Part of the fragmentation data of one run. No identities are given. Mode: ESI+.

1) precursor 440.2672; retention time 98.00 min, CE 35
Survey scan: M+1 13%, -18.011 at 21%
MZ = [134.999,197.253,263.298,339.195,358.354,391.359,405.181,409.426,422.437,423.476]
y = [42,39,48,42,50,64,88,42,100,75]

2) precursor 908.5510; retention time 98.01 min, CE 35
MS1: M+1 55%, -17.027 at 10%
MZ = [329.243,441.161,602.273,609.448,769.387,787.584,891.538]
y = [66,18,16,29,16,57,100]

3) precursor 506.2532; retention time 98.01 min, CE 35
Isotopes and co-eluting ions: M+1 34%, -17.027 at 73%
MZ = [244.958,247.076,308.309,324.058,338.778,348.370,452.089,471.406,475.219,489.077]
y = [7,5,5,5,8,10,10,17,6,100]

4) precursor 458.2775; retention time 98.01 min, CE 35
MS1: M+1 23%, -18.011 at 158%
MZ = [219.269,318.311,342.184,351.776,409.192,412.332,422.195,427.204,440.237,441.293]
y = [10,10,7,6,30,9,10,17,57,100]

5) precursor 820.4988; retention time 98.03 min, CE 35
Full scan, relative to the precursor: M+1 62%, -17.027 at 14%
MZ = [329.309,477.196,521.435,523.336,595.223,609.816,699.205,715.344,802.779,803.411]
y = [6,6,4,7,9,4,100,6,22,99]

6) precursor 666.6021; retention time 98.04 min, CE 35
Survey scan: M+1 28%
MZ = [370.895,554.349,589.727,599.842,609.378,610.349,617.395,635.552,648.061,648.744]
y = [25,100,30,68,81,26,32,28,34,69]

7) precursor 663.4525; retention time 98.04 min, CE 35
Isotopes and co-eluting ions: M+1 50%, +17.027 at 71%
MZ = [495.370,551.310,607.341]
y = [7,36,100]

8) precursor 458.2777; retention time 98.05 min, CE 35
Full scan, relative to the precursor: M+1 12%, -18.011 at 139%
MZ = [206.920,226.939,390.927,408.446,409.237,413.359,417.187,423.249,440.309,441.343]
y = [19,11,12,9,37,9,12,10,100,52]

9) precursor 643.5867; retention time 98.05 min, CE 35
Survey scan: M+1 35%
MZ = [255.102,302.234,429.905,455.286,523.427,524.557,527.731,584.156,607.458,625.539]
y = [22,100,37,58,99,72,46,28,77,55]

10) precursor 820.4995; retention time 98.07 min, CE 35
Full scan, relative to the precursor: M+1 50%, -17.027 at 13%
MZ = [309.261,373.443,375.159,431.523,477.517,583.102,696.974,699.228,739.933,803.344]
y = [6,4,6,3,7,3,3,51,4,100]

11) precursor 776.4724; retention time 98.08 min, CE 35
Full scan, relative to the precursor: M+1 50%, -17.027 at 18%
MZ = [311.226,524.121,551.126,552.238,612.485,655.173,656.385,716.224,759.179,760.310]
y = [7,4,8,5,4,57,60,7,87,100]

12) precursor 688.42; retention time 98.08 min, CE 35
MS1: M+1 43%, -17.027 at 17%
MZ = [257.153,264.766,463.201,503.467,567.269,613.396,671.175]
y = [2,3,9,3,75,2,100]

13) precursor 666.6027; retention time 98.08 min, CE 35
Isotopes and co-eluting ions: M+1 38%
MZ = [229.078,295.214,456.864,458.035,498.498,582.041,599.677,610.733,648.555,649.496]
y = [13,17,28,37,17,23,17,28,72,100]

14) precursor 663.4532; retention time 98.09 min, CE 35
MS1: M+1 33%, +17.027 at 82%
MZ = [551.310,607.435,644.797]
y = [58,100,2]

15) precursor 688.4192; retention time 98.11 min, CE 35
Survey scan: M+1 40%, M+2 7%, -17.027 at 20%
MZ = [397.225,407.503,463.280,476.465,503.177,566.760,567.375,583.291,628.902,671.184]
y = [4,5,10,2,2,8,42,3,3,100]

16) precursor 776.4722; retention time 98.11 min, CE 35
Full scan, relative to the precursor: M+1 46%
MZ = [329.747,420.274,524.531,533.330,552.111,655.315,656.362,742.273,759.242,760.268]
y = [14,7,6,10,12,49,91,7,34,100]

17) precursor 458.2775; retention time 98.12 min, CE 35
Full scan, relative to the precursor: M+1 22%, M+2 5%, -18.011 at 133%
MZ = [186.841,207.175,308.302,379.427,382.077,390.122,409.443,440.277,441.248,449.835]
y = [24,20,10,15,14,20,18,46,100,14]

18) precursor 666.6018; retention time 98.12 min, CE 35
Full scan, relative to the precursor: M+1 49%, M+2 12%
MZ = [397.379,421.519,553.567,610.205,617.575,625.557,630.017,631.458,635.484,648.398]
y = [36,35,52,61,48,78,37,54,64,100]

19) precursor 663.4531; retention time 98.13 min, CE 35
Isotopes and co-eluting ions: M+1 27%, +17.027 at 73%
MZ = [495.304,550.858,551.472,607.428]
y = [6,2,42,100]

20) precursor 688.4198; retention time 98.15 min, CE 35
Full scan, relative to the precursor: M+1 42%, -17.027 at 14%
MZ = [243.159,309.197,463.093,503.394,567.156,670.719,671.368]
y = [3,2,9,2,44,19,100]

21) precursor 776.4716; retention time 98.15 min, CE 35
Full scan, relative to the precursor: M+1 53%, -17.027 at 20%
MZ = [477.356,478.148,521.053,612.627,655.275,656.311,697.910,742.263,759.166,760.223]
y = [7,14,4,8,29,62,6,4,46,100]

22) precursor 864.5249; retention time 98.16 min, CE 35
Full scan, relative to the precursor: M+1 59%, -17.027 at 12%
MZ = [327.277,373.393,477.323,479.188,610.303,655.203,699.242,715.296,743.314,847.277]
y = [10,14,12,8,8,7,14,7,62,100]

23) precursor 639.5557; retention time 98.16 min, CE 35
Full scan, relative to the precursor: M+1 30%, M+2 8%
MZ = [371.233,373.242,377.090,387.302,389.315,461.264,583.386,595.324,611.632,621.586]
y = [29,24,18,31,100,20,29,34,58,92]

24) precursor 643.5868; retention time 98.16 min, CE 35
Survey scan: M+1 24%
MZ = [382.767,405.210,551.357,557.483,561.425,567.393,576.333,583.516,602.096,625.392]
y = [44,10,14,13,17,26,12,39,28,100]

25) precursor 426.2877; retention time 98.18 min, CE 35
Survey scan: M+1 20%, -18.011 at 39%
MZ = [157.090,184.983,236.961,239.290,287.059,291.011,390.131,395.177,408.221,409.424]
y = [25,25,23,25,20,18,33,71,100,43]

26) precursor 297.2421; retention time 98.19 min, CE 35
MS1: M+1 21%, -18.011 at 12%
MZ = [138.935,197.061,211.099,221.180,227.284,239.146,251.181,253.179,254.940,279.203]
y = [8,17,4,2,3,30,2,4,3,100]

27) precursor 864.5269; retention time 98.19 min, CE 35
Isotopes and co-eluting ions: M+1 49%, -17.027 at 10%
MZ = [295.176,309.050,414.997,463.268,475.300,477.277,743.214,743.957,804.736,847.326]
y = [6,6,6,5,4,6,68,9,5,100]

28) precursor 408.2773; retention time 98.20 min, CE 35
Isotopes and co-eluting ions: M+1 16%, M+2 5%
MZ = [125.081,137.998,178.041,231.182,281.306,307.084,373.317,376.956,390.281,390.995]
y = [67,44,44,90,100,86,91,46,72,52]

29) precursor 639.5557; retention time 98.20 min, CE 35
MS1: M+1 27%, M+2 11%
MZ = [369.694,371.243,389.246,406.901,571.709,590.316,603.432,611.458,621.402,622.478]
y = [30,38,100,58,15,25,17,67,86,31]

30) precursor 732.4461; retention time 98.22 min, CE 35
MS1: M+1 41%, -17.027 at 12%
MZ = [265.082,313.088,329.140,403.286,477.310,507.200,587.278,611.267,637.399,715.185]
y = [2,5,3,3,2,8,2,62,2,100]

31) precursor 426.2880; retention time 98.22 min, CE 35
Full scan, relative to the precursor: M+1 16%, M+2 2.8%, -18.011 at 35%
MZ = [266.026,270.080,357.066,367.920,383.374,385.155,391.170,407.772,408.411,409.103]
y = [18,15,19,13,15,15,14,55,100,18]

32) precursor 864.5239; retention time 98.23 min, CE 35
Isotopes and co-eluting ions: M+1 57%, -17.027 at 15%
MZ = [251.305,417.032,432.964,476.997,551.217,566.924,691.778,699.250,743.211,847.323]
y = [4,4,6,3,5,5,4,4,30,100]

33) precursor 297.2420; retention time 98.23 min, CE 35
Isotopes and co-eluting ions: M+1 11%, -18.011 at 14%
MZ = [136.933,139.055,197.081,210.892,239.261,251.251,253.074,261.174,279.232,281.270]
y = [3,5,16,5,30,3,4,3,100,2]

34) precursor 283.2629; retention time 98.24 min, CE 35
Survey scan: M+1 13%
MZ = [100.872,108.945,121.037,137.084,170.996,223.237,225.267,239.235,255.172,265.224]
y = [7,15,6,10,7,13,10,9,8,100]

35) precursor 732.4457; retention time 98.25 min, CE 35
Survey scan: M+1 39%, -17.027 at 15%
MZ = [504.735,507.457,520.858,523.366,567.560,611.217,715.267]
y = [3,6,3,3,2,83,100]

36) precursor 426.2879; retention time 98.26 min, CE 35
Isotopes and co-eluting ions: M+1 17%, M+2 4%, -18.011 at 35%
MZ = [149.089,195.004,342.035,365.222,367.251,390.176,391.096,408.155,409.313,409.959]
y = [5,6,8,5,8,10,8,100,29,8]

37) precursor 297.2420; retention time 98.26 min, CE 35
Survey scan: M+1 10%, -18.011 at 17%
MZ = [138.987,197.074,211.205,227.108,239.205,253.257,261.184,279.169,281.113]
y = [5,24,4,2,26,3,3,100,7]

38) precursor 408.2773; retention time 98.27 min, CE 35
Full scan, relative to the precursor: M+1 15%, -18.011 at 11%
MZ = [246.884,267.098,312.279,316.054,357.412,367.273,372.742,377.452,390.144,390.967]
y = [43,27,27,22,32,24,96,55,100,75]

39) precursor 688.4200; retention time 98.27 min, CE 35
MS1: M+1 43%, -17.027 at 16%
MZ = [374.235,463.302,464.123,565.580,567.170,568.232,583.545,671.398,672.277]
y = [2,17,5,4,40,63,3,85,100]

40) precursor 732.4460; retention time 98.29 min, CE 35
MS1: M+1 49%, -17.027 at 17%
MZ = [253.287,416.670,477.395,507.180,520.738,567.319,611.223,671.341,714.665,715.367]
y = [3,2,2,10,4,3,80,2,19,100]

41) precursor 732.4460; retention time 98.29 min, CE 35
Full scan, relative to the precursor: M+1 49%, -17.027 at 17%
MZ = [329.246,507.588,522.533,609.037,611.275,612.411,671.462,704.795,715.237,716.325]
y = [4,9,2,3,75,36,2,2,100,59]

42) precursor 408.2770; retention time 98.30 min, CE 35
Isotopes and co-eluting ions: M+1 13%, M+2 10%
MZ = [155.132,317.963,343.341,355.309,359.245,373.142,377.241,389.720,390.430,391.248]
y = [41,38,28,24,97,53,100,50,67,99]

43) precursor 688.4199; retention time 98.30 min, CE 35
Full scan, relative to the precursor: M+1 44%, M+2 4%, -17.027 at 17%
MZ = [301.085,330.368,463.500,509.536,539.539,567.261,568.369,627.876,671.253,672.212]
y = [5,4,3,3,3,43,56,4,100,63]

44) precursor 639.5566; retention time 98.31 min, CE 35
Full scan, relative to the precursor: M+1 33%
MZ = [219.191,261.205,387.190,389.415,407.232,563.399,579.407,586.509,621.134,622.111]
y = [27,41,76,100,66,29,37,39,96,93]

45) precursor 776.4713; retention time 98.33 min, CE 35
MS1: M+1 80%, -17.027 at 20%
MZ = [280.953,329.279,477.313,567.499,608.404,653.197,655.248,671.100,683.182,759.279]
y = [3,5,4,3,4,4,87,4,3,100]

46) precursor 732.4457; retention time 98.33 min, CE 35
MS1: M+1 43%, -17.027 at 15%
MZ = [251.298,329.229,478.200,504.392,507.032,508.229,611.214,612.346,715.294,716.392]
y = [2,2,2,2,4,4,64,29,100,40]

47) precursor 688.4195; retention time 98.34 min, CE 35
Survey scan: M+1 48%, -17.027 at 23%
MZ = [263.278,371.240,389.419,463.268,563.358,567.311,568.216,646.670,671.173,672.323]
y = [3,2,15,2,2,77,79,4,100,94]

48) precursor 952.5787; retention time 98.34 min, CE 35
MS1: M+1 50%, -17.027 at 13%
MZ = [372.935,396.948,567.226,655.238,697.696,719.677,831.312,935.289,935.940,936.980]
y = [9,16,9,22,18,15,33,100,19,12]

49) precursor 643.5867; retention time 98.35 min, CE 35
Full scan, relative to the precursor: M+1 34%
MZ = [267.121,313.218,389.473,556.386,557.051,563.113,568.467,597.871,625.513,626.491]
y = [37,30,49,37,27,31,58,31,31,100]

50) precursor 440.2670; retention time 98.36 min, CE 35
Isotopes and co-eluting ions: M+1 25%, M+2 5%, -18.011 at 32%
MZ = [202.088,215.188,295.272,331.134,386.843,404.971,409.241,422.341,422.984]
y = [11,13,9,10,9,48,16,100,12]

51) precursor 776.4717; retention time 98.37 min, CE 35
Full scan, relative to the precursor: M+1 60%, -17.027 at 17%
MZ = [313.165,329.070,445.163,477.052,523.318,551.272,655.335,759.320]
y = [3,6,4,3,3,9,70,100]

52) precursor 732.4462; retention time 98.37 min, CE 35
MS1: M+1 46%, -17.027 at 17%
MZ = [507.111,507.934,611.237,612.317,715.241,716.261]
y = [2,2,62,38,100,34]

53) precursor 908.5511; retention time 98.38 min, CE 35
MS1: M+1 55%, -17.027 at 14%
MZ = [310.982,313.354,329.305,477.250,479.176,622.477,699.190,787.393,890.785,891.406]
y = [9,7,9,6,7,11,6,47,13,100]

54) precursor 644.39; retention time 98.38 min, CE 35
MZ = [419.219,459.303,523.201,539.421,583.451,609.087,627.245]
y = [8,3,47,2,4,3,100]

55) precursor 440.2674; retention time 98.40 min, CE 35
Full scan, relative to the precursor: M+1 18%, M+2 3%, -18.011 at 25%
MZ = [177.196,235.057,267.254,339.317,387.152,391.292,405.270,407.934,422.326,423.161]
y = [22,18,16,18,34,42,31,16,100,46]

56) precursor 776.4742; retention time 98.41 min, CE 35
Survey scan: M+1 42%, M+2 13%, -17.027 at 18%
MZ = [221.052,251.233,353.284,477.493,523.153,533.433,551.289,655.330,665.309,759.240]
y = [2,2,2,3,4,3,15,51,4,100]

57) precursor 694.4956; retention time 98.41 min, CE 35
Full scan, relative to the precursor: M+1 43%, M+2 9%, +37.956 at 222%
MZ = [607.169,663.360,676.662]
y = [9,100,8]

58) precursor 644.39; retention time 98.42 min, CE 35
MZ = [301.066,419.292,441.235,459.337,522.471,523.280,553.536,609.322,626.676,627.307]
y = [3,15,3,8,9,83,4,3,16,100]

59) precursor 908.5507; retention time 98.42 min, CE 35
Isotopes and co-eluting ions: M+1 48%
MZ = [268.917,375.464,477.459,610.352,683.365,697.367,787.288,848.910,891.185,891.933]
y = [5,7,8,9,11,7,79,8,100,6]

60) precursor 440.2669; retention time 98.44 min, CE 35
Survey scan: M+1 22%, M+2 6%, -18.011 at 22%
MZ = [237.070,352.921,384.341,386.846,395.895,404.005,408.741,421.227,422.296,423.104]
y = [23,22,21,23,29,17,18,37,100,43]

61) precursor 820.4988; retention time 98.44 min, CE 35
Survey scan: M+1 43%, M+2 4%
MZ = [375.258,477.115,515.455,569.663,655.219,673.612,699.211,715.435,803.263,803.969]
y = [4,26,5,5,7,4,44,4,100,7]

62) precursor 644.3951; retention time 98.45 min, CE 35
MZ = [221.110,419.151,521.082,523.202,539.309,627.201]
y = [2,8,2,62,2,100]

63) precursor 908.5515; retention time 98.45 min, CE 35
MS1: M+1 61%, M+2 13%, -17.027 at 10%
MZ = [329.227,397.112,477.447,523.339,567.643,594.738,743.342,759.346,787.030,891.418]
y = [8,9,7,8,9,13,7,13,31,100]

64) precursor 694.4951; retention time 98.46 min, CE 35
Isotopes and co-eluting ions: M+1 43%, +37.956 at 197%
MZ = [607.336,663.355,676.047,676.679]
y = [9,100,2,3]

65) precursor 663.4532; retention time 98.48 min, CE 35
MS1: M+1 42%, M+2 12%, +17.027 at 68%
MZ = [495.361,551.494,607.440,628.550,646.360]
y = [6,47,100,3,2]

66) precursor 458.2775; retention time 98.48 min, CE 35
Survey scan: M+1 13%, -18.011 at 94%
MZ = [141.173,176.923,235.117,249.904,258.289,291.078,338.258,408.743,440.449,441.148]
y = [20,42,36,17,37,26,35,22,100,86]

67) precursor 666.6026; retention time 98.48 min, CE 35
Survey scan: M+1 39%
MZ = [321.336,353.747,396.721,470.208,610.424,617.833,646.524,649.330,652.437]
y = [32,79,72,36,100,46,54,95,87]

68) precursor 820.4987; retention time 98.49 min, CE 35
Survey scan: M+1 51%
MZ = [329.155,595.360,611.506,643.559,699.391,760.846,764.174,789.415,803.115,803.793]
y = [5,3,3,2,69,4,3,3,100,6]

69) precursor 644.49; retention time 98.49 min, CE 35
MZ = [419.273,459.268,523.265,583.554,609.366,627.282]
y = [6,2,43,3,2,100]

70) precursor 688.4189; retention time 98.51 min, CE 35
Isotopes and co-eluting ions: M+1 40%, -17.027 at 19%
MZ = [337.235,366.182,397.343,463.269,520.679,567.139,609.381,652.965,669.583,671.282]
y = [3,5,4,9,2,92,3,5,4,100]

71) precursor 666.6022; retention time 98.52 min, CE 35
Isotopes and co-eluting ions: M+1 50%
MZ = [364.227,501.139,510.610,542.330,553.424,606.570,610.258,625.409,631.663,648.758]
y = [53,52,55,32,100,68,22,60,23,49]

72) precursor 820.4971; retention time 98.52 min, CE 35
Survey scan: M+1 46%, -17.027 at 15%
MZ = [357.232,371.211,477.286,507.311,595.394,648.820,655.305,699.301,776.714,803.249]
y = [5,6,15,7,12,5,8,100,7,96]

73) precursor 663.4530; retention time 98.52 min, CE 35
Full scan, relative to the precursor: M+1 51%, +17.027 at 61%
MZ = [495.281,551.421,607.360,646.490]
y = [3,72,100,3]

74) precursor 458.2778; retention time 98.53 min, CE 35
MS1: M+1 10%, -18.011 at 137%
MZ = [339.091,389.402,391.017,405.125,409.368,412.407,427.274,440.142,441.061,441.721]
y = [18,24,34,40,51,24,32,90,100,53]

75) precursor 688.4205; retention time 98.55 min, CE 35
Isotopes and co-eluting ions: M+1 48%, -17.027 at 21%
MZ = [253.207,279.181,337.377,419.309,463.325,495.314,567.191,606.115,671.176]
y = [3,3,3,8,13,3,100,8,74]

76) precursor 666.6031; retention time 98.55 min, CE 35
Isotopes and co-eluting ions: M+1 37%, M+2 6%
MZ = [343.140,473.504,498.457,505.006,588.172,610.186,631.468,647.765,648.771,657.446]
y = [41,25,20,31,32,100,53,61,60,27]

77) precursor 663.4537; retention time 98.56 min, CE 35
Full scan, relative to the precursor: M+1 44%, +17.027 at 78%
MZ = [173.192,383.751,495.473,551.378,607.288,645.299]
y = [2,6,6,46,100,6]

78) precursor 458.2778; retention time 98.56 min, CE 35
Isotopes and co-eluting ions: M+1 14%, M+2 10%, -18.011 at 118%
MZ = [367.365,379.377,399.312,409.159,412.950,426.889,430.747,439.455,440.289,441.230]
y = [21,14,22,25,20,58,21,34,88,100]

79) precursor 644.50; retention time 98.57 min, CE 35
MZ = [301.091,419.101,459.182,523.206,626.024,627.274]
y = [3,6,3,57,2,100]

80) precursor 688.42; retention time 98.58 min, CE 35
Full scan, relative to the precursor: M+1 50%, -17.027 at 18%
MZ = [463.222,477.477,567.315,669.713,671.217]
y = [8,2,72,2,100]

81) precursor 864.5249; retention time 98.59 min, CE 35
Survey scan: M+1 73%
MZ = [329.202,417.454,462.416,611.424,726.477,743.259,789.675,820.609,846.798,847.411]
y = [12,11,7,6,7,56,5,9,8,100]

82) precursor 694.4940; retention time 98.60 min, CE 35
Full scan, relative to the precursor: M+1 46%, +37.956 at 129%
MZ = [424.429,607.354,663.360,675.987]
y = [3,9,100,5]

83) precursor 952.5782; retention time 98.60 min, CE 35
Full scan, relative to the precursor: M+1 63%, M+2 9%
MZ = [477.407,609.155,652.910,697.507,786.907,831.234,894.750,935.347,935.958,936.914]
y = [12,8,8,14,8,51,10,100,30,11]

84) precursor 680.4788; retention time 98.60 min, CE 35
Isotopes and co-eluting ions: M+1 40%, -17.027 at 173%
MZ = [331.389,549.750,567.697,631.962,637.668,638.783,645.323,649.601,662.456,663.874]
y = [15,8,22,15,9,17,11,10,100,13]

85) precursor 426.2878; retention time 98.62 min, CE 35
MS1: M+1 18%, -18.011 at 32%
MZ = [267.317,281.050,291.326,297.182,339.213,377.048,408.220,417.656]
y = [29,15,24,19,32,25,63,100]

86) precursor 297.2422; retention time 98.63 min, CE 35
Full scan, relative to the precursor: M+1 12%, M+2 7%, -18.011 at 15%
MZ = [138.983,197.079,221.220,224.987,239.238,253.155,256.997,261.321,279.155,280.188]
y = [2,16,6,5,26,4,2,6,100,2]

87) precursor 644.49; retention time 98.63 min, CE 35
MZ = [315.336,418.976,523.100,591.016,627.271]
y = [2,4,59,3,100]

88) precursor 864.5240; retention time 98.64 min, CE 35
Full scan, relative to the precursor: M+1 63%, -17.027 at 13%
MZ = [325.344,329.126,373.286,469.838,477.530,551.558,639.193,743.292,846.474,847.439]
y = [9,18,12,8,16,18,21,46,12,100]

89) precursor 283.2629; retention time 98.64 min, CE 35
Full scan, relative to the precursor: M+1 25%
MZ = [94.930,108.907,135.094,137.066,163.027,177.100,183.176,225.057,247.251,265.249]
y = [5,6,6,6,5,7,5,5,39,100]

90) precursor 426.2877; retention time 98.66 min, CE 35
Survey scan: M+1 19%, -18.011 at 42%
MZ = [121.046,253.248,281.290,332.218,339.344,356.863,382.458,390.480,396.174,408.147]
y = [26,16,82,19,28,18,15,30,17,100]

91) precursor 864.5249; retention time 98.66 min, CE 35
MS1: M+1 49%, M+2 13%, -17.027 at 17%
MZ = [309.310,329.195,373.149,477.386,479.261,524.011,639.254,743.393,846.515,847.366]
y = [6,14,6,5,5,5,13,81,30,100]

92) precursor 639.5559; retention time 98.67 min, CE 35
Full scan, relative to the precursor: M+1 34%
MZ = [244.192,263.064,389.413,482.066,563.387,611.710,621.794]
y = [82,100,96,42,35,53,63]

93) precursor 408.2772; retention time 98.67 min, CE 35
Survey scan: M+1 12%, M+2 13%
MZ = [182.976,264.229,265.193,267.025,313.333,343.127,359.246,373.144,377.349,391.461]
y = [42,37,40,38,32,80,32,41,100,57]

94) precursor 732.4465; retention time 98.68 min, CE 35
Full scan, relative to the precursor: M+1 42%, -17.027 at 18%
MZ = [356.947,413.306,477.420,520.759,556.457,610.894,611.516,700.864,714.482,715.257]
y = [8,4,5,19,6,30,75,6,13,100]

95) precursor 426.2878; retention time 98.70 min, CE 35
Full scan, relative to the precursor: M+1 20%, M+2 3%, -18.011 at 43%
MZ = [132.070,199.952,256.236,311.231,357.309,379.266,389.673,408.058,408.739,409.451]
y = [10,12,15,16,21,11,11,100,23,17]

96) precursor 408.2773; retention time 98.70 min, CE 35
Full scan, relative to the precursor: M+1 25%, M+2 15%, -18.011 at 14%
MZ = [173.152,239.215,273.333,297.257,311.278,336.129,359.292,372.661,390.280,391.357]
y = [40,32,36,47,27,45,38,43,71,100]

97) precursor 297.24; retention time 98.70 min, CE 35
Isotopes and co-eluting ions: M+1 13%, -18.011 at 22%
MZ = [139.042,196.985,198.845,211.044,221.210,237.240,239.279,255.293,261.212,279.181]
y = [5,8,4,5,3,3,14,2,11,100]

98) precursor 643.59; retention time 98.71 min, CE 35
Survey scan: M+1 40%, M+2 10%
MZ = [392.392,408.481,441.697,455.157,483.439,500.486,501.888,594.511,599.488,625.750]
y = [13,23,15,43,27,20,100,20,35,23]

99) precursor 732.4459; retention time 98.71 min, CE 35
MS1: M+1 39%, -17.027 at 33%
MZ = [329.290,507.154,523.080,595.132,609.256,611.233,685.640,699.948,713.741,715.298]
y = [5,12,3,5,3,92,6,3,5,100]

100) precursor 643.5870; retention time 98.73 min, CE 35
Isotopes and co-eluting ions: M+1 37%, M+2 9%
MZ = [222.201,225.106,397.272,483.745,512.300,585.736,591.990,594.471,597.150,625.258]
y = [18,31,18,18,17,32,18,48,88,100]

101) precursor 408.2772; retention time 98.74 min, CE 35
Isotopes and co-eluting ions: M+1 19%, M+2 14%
MZ = [183.020,203.037,341.379,343.357,355.365,358.854,367.151,377.291,390.251,391.330]
y = [11,9,9,9,8,14,18,60,100,13]

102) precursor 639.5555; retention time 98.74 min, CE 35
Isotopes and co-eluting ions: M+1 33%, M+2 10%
MZ = [316.212,369.306,389.205,406.975,493.056,513.289,551.850,611.677,621.488,622.132]
y = [9,13,100,24,12,9,12,42,78,10]

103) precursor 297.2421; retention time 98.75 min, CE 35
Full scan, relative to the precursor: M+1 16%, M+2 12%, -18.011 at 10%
MZ = [185.029,197.151,210.993,213.031,221.225,235.256,239.125,251.288,253.183,279.143]
y = [4,4,5,4,4,4,23,9,8,100]

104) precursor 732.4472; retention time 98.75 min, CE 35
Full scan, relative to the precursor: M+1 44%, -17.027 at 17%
MZ = [329.177,477.060,507.271,611.182,611.802,661.291,697.103,713.812,715.282]
y = [5,3,9,62,3,3,6,5,100]

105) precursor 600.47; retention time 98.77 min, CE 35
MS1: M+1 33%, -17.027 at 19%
MZ = [204.135,256.935,264.980,301.150,375.057,415.247,477.097,479.271,582.654,583.275]
y = [6,3,3,5,12,8,4,60,21,100]

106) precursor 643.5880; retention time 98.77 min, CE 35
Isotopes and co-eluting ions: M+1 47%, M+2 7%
MZ = [268.036,323.201,439.499,457.383,483.413,583.787,597.553,608.498,612.215,625.490]
y = [21,22,34,22,32,22,22,32,26,100]

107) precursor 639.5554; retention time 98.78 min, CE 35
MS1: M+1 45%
MZ = [313.000,318.059,345.387,371.296,423.136,463.482,468.225,496.751,611.871,621.350]
y = [15,35,15,38,11,26,57,45,14,100]

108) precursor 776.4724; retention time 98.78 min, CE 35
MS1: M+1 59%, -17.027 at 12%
MZ = [445.284,523.305,551.333,565.368,611.239,655.255,716.318,740.052,759.095,759.730]
y = [4,5,4,4,4,100,5,5,95,7]

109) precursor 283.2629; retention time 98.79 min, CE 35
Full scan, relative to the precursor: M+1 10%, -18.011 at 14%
MZ = [94.878,96.936,109.060,151.111,153.167,158.937,213.020,237.297,247.092,255.294]
y = [21,6,11,31,6,13,24,10,100,8]

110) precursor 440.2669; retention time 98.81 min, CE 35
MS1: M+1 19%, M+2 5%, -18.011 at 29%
MZ = [259.029,353.315,366.747,384.076,391.323,407.897,409.285,421.706,422.389,423.236]
y = [11,16,10,18,10,14,11,53,100,19]

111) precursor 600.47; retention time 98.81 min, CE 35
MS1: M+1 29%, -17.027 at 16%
MZ = [256.802,265.036,301.202,375.247,415.399,479.162,502.425,539.227,583.228]
y = [3,2,3,5,4,26,2,3,100]

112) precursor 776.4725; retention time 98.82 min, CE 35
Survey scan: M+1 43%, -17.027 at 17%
MZ = [417.342,477.134,549.318,551.353,567.055,655.346,696.760,757.738,759.258,760.623]
y = [4,5,8,11,6,56,4,6,100,4]

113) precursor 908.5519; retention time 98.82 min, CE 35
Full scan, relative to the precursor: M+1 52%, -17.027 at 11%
MZ = [329.187,373.353,419.203,477.331,611.409,683.383,787.346,818.497,890.114,891.427]
y = [10,13,10,9,8,11,49,7,7,100]

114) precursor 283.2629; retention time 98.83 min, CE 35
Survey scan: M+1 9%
MZ = [110.987,137.081,176.976,183.117,209.138,210.812,225.109,247.173,265.212,266.261]
y = [5,10,8,6,8,5,10,41,100,7]

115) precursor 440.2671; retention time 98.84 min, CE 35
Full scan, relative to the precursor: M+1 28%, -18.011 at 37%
MZ = [149.126,249.243,328.351,340.245,353.725,384.123,387.019,405.162,408.460,422.305]
y = [39,22,21,16,49,16,45,25,15,100]

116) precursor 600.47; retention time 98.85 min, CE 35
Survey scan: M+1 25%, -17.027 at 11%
MZ = [263.080,301.133,375.182,415.452,479.155,495.462,535.935,565.171,582.514,583.345]
y = [3,6,10,3,41,2,3,7,9,100]

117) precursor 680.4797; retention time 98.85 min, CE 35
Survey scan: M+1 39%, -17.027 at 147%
MZ = [376.126,409.755,481.365,618.632,624.705,645.375,649.596,661.335,662.837,663.589]
y = [37,46,45,29,58,31,33,100,64,53]

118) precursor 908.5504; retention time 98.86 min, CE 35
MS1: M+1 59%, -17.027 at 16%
MZ = [329.291,430.178,477.341,508.169,549.064,571.317,595.361,787.257,803.463,891.281]
y = [7,7,7,4,8,7,6,36,10,100]

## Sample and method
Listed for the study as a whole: food metagenome, blank sample
Mass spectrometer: LTQ-FT (Thermo Fisher Scientific)
This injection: food: Yogurt; organism: food metagenome
Study: Untargeted metabolome analysis of foods using LC-MS (1)
